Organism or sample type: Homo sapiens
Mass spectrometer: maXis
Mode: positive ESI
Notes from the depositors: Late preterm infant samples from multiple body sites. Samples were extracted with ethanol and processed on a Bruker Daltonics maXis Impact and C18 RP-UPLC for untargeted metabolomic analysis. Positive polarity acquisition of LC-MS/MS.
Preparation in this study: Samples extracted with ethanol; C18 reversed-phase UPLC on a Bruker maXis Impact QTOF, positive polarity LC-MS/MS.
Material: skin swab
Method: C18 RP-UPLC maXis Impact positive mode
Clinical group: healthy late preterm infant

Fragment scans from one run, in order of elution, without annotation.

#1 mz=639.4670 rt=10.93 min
117.0934 44
313.2016 47
380.2506 70
380.7506 31
389.2540 91
409.2706 90
409.7676 44
438.2924 86
438.7908 58
447.2923 100
467.3111 100
467.8120 43
496.3322 74
505.3386 56
525.3535 32
525.8570 29
563.3804 31
621.4224 37

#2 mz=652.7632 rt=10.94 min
174.0744 8
249.0651 6
337.1077 100
338.1119 21
339.1154 6
365.1429 6
367.1430 6
447.2935 8
481.2362 6
505.3344 7
621.4262 9
648.4483 17
648.7761 23
649.1137 88
649.4482 92
649.7795 36
650.1226 8
652.7703 9

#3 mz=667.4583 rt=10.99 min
175.1317 7
203.0973 6
445.2795 7
561.3685 5
667.4542 100

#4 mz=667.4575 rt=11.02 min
175.1322 3
203.0996 3
313.2057 4
331.2103 3
371.2437 2
379.2412 4
380.2464 3
389.2534 3
438.2885 3
447.2935 4
505.3362 4
525.3538 3
563.3757 3
664.4694 3
667.4572 100

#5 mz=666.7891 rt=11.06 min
117.0906 12
232.1157 6
273.1911 7
291.1559 7
380.2469 11
389.2471 10
409.2693 11
409.7740 9
438.2845 7
438.7871 6
447.2903 12
467.3124 8
505.3416 10
525.3583 6
563.3804 8
619.4036 6
621.4244 10
666.7858 100

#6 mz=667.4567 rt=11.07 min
186.1277 2
351.2221 2
380.2468 3
389.2556 3
409.2670 3
438.2894 2
447.2933 4
467.3121 3
467.8202 2
496.3347 2
496.8333 2
505.3345 3
525.3629 2
561.3611 2
563.3715 3
621.4229 2
622.4260 2
667.4559 100

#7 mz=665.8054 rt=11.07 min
117.0927 73
157.1184 53
351.2253 44
380.2431 61
389.2571 61
400.2609 50
409.2680 87
409.7740 53
438.2841 47
447.2942 100
467.3075 69
495.8348 45
496.3380 43
505.3396 55
554.3737 42
563.3851 75
621.4204 87
663.4694 42

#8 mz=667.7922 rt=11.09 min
117.0908 3
313.1992 1
351.2250 2
371.2401 1
380.2516 3
389.2553 3
409.2707 4
409.7677 1
438.2918 3
447.2961 4
448.2997 1
467.3099 3
496.3308 2
505.3383 4
563.3796 2
621.4116 3
622.4205 2
667.7922 100

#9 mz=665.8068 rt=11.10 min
117.0934 35
175.1338 30
313.1979 27
380.2470 53
389.2598 36
409.2684 63
409.7711 28
438.2905 39
438.7869 29
447.2964 100
467.3069 57
496.3275 38
496.8300 37
505.3409 33
525.3539 35
554.3735 33
563.3804 34
621.4196 69

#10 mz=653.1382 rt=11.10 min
87.0454 7
99.0802 5
108.0879 15
115.0752 11
117.0906 12
137.1070 11
157.1188 12
166.1308 8
175.1315 18
233.1772 9
313.1950 5
337.1054 100
338.1077 16
389.2514 7
447.2974 16
505.3412 9
563.3752 7
621.4225 7

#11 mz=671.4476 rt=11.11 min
268.8760 2
286.8852 3
365.1483 3
621.4245 2
667.4565 10
667.7912 98
668.0352 3
668.1257 100
668.3602 2
668.4587 75
668.7946 25
669.1266 9
669.4269 2
669.4646 3

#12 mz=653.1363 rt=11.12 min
87.0446 7
99.0806 13
108.0862 35
115.0764 18
117.0912 31
137.1106 10
157.1241 7
166.1300 6
175.1342 17
233.1713 13
291.2195 7
337.1055 100
338.1080 29
389.2477 11
447.2935 18
505.3356 16
563.3798 12
621.4291 14
